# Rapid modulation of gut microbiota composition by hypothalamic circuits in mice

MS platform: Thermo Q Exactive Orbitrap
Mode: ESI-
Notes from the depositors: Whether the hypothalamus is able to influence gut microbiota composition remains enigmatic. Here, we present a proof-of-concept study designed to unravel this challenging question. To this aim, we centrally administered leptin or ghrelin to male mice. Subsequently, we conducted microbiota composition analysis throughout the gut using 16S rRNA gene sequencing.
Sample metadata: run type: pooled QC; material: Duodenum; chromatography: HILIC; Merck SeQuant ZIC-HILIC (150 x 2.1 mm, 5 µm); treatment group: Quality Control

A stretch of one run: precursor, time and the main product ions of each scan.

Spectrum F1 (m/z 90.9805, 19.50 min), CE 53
(67.3864, 9268) | (78.7057, 10000) | (85.7391, 9146)

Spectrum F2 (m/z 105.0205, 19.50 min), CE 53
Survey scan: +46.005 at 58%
(59.0138, 10000) | (65.9814, 1021) | (91.9919, 1335) |
(93.9966, 1074)

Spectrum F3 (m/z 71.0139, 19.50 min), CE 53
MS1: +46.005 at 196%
(71.0140, 10000)

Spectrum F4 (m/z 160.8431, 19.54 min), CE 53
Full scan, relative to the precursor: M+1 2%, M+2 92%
(60.0690, 235) | (91.9911, 336) | (144.1651, 331) |
(160.8435, 10000)

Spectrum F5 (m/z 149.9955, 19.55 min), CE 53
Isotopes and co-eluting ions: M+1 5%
(91.9909, 10000)

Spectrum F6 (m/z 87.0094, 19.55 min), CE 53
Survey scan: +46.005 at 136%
(52.7903, 4250) | (57.5728, 4658) | (87.0095, 10000)

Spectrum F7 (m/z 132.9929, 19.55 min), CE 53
(68.9961, 10000) | (71.0142, 4279) | (91.9908, 2272) |
(98.9277, 2000) | (115.0055, 7279)

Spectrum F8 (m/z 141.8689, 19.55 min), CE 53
(57.2905, 7974) | (58.2934, 7417) | (66.7511, 7158) |
(81.8705, 6973) | (87.2226, 7046) | (106.5747, 7783) |
(139.4563, 10000)

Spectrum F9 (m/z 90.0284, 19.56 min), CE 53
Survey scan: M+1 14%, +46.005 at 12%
(55.2360, 8999) | (57.8677, 8125) | (64.3361, 8623) |
(65.3092, 8389) | (90.0289, 10000)

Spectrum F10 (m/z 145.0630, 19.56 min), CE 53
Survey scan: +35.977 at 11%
(51.0772, 8789) | (55.9276, 9131) | (83.0832, 10000) |
(141.1721, 9941)

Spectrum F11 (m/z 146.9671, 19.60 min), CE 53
(61.9883, 10000)

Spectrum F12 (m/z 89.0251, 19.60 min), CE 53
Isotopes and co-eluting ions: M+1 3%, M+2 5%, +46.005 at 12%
(71.0142, 364) | (73.9183, 136) | (87.0095, 291) |
(89.0251, 10000)

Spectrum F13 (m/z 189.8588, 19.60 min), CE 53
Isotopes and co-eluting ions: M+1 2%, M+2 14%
(61.9883, 10000) | (91.9913, 340) | (143.8665, 6836) |
(161.8770, 3975) | (189.8586, 654)

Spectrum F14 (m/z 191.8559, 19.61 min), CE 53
(60.0571, 663) | (61.9884, 10000) | (91.9930, 1072) |
(145.8633, 6313) | (158.1724, 680) | (163.8747, 3740) |
(180.2181, 809)

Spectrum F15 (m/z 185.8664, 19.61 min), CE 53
(52.9231, 1040) | (57.9757, 1454) | (61.9885, 10000) |
(113.0363, 1486) | (139.8743, 6104) | (157.8845, 3801)

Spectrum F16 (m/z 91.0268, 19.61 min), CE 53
(53.1573, 8071) | (57.9246, 9526) | (67.5545, 9268) |
(68.1820, 10000)

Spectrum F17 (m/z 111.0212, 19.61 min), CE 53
(50.5117, 1989) | (54.3700, 2102) | (56.2175, 2451) |
(60.5566, 2001) | (62.4193, 2262) | (66.6933, 2457) |
(111.0216, 10000)

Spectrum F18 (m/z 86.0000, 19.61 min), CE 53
(52.1664, 1938) | (59.4757, 2200) | (60.6886, 2076) |
(67.4841, 2194) | (86.0002, 10000)

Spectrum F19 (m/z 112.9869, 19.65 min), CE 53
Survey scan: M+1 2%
(68.9959, 10000) | (112.9866, 466)

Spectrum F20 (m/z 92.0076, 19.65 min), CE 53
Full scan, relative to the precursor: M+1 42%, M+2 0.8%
(89.9591, 10000)

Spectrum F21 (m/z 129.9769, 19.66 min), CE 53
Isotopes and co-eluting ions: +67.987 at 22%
(61.9883, 10000) | (71.3035, 252) | (74.5361, 286) |
(99.2530, 443) | (115.1227, 342)

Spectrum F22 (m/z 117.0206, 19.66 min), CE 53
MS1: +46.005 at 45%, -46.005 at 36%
(54.3444, 1023) | (64.4336, 991) | (73.0297, 10000) |
(74.3667, 1014) | (76.4699, 1368) | (78.8404, 1039) |
(99.9267, 1281) | (102.6198, 1085) | (117.0208, 2197)

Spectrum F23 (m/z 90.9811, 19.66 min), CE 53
(52.4501, 8003) | (55.7354, 7300) | (63.3145, 8184) |
(65.1318, 8789) | (69.0876, 10000) | (71.5761, 9468)

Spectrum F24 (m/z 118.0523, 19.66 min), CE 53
(52.1949, 4487) | (74.0249, 10000) | (76.6704, 5195) |
(109.0481, 5425)

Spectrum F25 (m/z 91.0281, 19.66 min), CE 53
(56.4783, 10000) | (60.9587, 8789) | (70.9465, 9316) |
(88.5221, 9199)

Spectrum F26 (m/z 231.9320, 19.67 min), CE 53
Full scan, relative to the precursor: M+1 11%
(61.9883, 10000) | (91.9910, 3318) | (99.9271, 3159) |
(207.9015, 1528)

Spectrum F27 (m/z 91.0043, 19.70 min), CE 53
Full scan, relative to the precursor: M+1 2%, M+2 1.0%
(54.3285, 9883) | (55.7318, 10000)

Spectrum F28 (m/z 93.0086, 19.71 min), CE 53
(68.6146, 6655) | (76.4072, 7695) | (82.7110, 7539) |
(85.7576, 6914) | (87.9840, 7505) | (93.0102, 10000)

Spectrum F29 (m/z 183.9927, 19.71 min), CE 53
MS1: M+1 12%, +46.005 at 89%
(57.9756, 1958) | (68.9959, 10000) | (69.9993, 3860) |
(74.0519, 677) | (91.9912, 1896) | (113.9900, 1261) |
(138.9835, 706)

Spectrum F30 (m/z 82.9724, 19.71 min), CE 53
(50.1586, 8020) | (58.4165, 8434) | (66.6519, 8153) |
(71.0498, 10000) | (72.1318, 8610) | (73.7133, 8174) |
(74.5013, 8216) | (77.8394, 8904)

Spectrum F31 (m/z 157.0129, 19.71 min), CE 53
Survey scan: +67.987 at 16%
(51.2867, 2006) | (52.4366, 2083) | (52.6195, 2734) |
(65.4418, 2375) | (70.1222, 2502) | (70.9642, 2407) |
(78.2022, 2825) | (78.4033, 2629) | (86.5980, 2700) |
(89.0253, 10000) | (102.4914, 2827) | (108.9073, 2844)

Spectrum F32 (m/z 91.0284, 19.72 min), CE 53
(63.6806, 8374) | (68.6594, 8848) | (74.0844, 9136) |
(79.7987, 10000)

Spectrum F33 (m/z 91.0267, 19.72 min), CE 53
(50.3607, 8887) | (52.8210, 10000) | (58.7220, 8838) |
(59.4371, 9189) | (59.7428, 8188) | (64.2176, 9126)

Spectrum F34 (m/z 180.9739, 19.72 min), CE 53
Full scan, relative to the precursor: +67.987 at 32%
(57.3839, 4456) | (65.1655, 5088) | (91.9901, 7529) |
(92.9207, 10000) | (114.2545, 5078) | (135.0330, 6045) |
(171.5428, 6128)

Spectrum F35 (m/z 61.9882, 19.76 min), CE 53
(61.9883, 10000)

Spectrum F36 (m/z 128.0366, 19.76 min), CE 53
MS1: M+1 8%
(50.9942, 1076) | (63.9063, 1226) | (91.9893, 2620) |
(128.0365, 10000)

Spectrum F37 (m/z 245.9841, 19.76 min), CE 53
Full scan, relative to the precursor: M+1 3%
(61.9884, 10000) | (93.6759, 202) | (152.1228, 200) |
(221.9007, 216) | (237.3660, 200)

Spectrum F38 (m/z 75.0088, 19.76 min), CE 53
(52.8541, 845) | (75.0091, 10000)

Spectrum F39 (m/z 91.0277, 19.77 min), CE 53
(62.6101, 8286) | (70.4386, 8770) | (85.4495, 10000)

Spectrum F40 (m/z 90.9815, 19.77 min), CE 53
(58.6818, 8809) | (62.0125, 6899) | (64.9507, 7217) |
(68.2127, 10000) | (69.4335, 9443)

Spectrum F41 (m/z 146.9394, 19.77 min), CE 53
(61.9883, 10000)

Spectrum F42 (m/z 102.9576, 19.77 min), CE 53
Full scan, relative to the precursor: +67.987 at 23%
(56.8401, 8457) | (59.0139, 10000) | (60.4214, 6855) |
(61.9884, 7095) | (62.5309, 7085) | (77.3131, 6934)

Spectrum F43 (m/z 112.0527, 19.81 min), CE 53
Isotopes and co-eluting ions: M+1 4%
(52.3334, 272) | (89.8293, 311) | (91.9922, 310) |
(112.0532, 10000)

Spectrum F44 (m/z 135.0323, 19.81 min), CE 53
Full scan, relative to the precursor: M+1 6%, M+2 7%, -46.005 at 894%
(65.0143, 4724) | (66.0097, 1387) | (89.0252, 3489) |
(89.8785, 836) | (92.0262, 10000) | (97.8556, 742) |
(135.0325, 7490)

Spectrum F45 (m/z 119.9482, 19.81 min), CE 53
(61.9883, 10000) | (62.0301, 404) | (91.9926, 591) |
(92.0700, 533) | (113.0010, 447)

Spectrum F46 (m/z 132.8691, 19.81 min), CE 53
(68.9958, 5034) | (71.0141, 2491) | (91.9889, 1620) |
(115.0052, 3962) | (132.8693, 10000)

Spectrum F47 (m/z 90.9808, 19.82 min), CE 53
(62.3993, 8433) | (71.9100, 10000)

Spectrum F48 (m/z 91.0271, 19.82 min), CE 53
(65.7307, 10000)

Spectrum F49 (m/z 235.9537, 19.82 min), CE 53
(50.1478, 611) | (61.9883, 10000) | (71.2514, 505) |
(91.9914, 870) | (107.9668, 534) | (130.6898, 553) |
(210.3764, 748)

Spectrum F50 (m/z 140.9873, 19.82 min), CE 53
(61.1326, 5312) | (72.1055, 5562) | (91.9922, 10000) |
(112.8679, 5537) | (116.3664, 5439) | (132.5088, 6372)

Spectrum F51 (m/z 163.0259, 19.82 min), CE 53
(58.9742, 2214) | (61.9884, 10000) | (74.9203, 2476) |
(91.9925, 4275) | (148.9701, 2841)

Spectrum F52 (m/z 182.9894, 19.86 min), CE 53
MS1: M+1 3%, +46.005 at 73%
(68.9958, 10000) | (112.9870, 2332)

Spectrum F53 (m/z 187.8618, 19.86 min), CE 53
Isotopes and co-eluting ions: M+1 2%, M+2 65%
(61.9883, 10000) | (141.8694, 6631) | (159.8800, 4365) |
(187.8621, 681)

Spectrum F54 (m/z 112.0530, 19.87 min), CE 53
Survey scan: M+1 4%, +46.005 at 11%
(58.3362, 283) | (62.7944, 274) | (95.8861, 338) |
(103.2887, 321) | (112.0530, 10000)

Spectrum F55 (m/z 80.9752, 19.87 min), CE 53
(59.6912, 6978) | (60.2578, 8687) | (70.6994, 10000) |
(71.2866, 8672) | (73.6551, 7490)

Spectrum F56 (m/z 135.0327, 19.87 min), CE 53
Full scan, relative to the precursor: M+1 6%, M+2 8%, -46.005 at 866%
(65.0145, 5132) | (66.0098, 2427) | (68.0722, 765) |
(89.0250, 4280) | (92.0261, 10000) | (128.9045, 859) |
(135.0322, 6089)

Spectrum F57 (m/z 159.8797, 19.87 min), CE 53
(51.0180, 988) | (61.9883, 10000) | (63.0607, 1298) |
(81.0792, 1301) | (91.9925, 2517) | (141.8693, 8232) |
(159.8798, 6396)

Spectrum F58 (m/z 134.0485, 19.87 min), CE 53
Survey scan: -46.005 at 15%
(78.0877, 1644) | (91.9911, 2373) | (107.0376, 4231) |
(134.0490, 10000)

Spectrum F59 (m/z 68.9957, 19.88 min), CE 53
(53.0544, 8204) | (55.8630, 10000) | (58.9162, 8429) |
(66.3322, 9086)

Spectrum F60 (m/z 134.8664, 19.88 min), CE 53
(60.0680, 890) | (65.0145, 4346) | (66.0098, 1777) |
(89.0250, 4612) | (92.0263, 10000) | (93.8827, 1105) |
(134.8664, 8101)
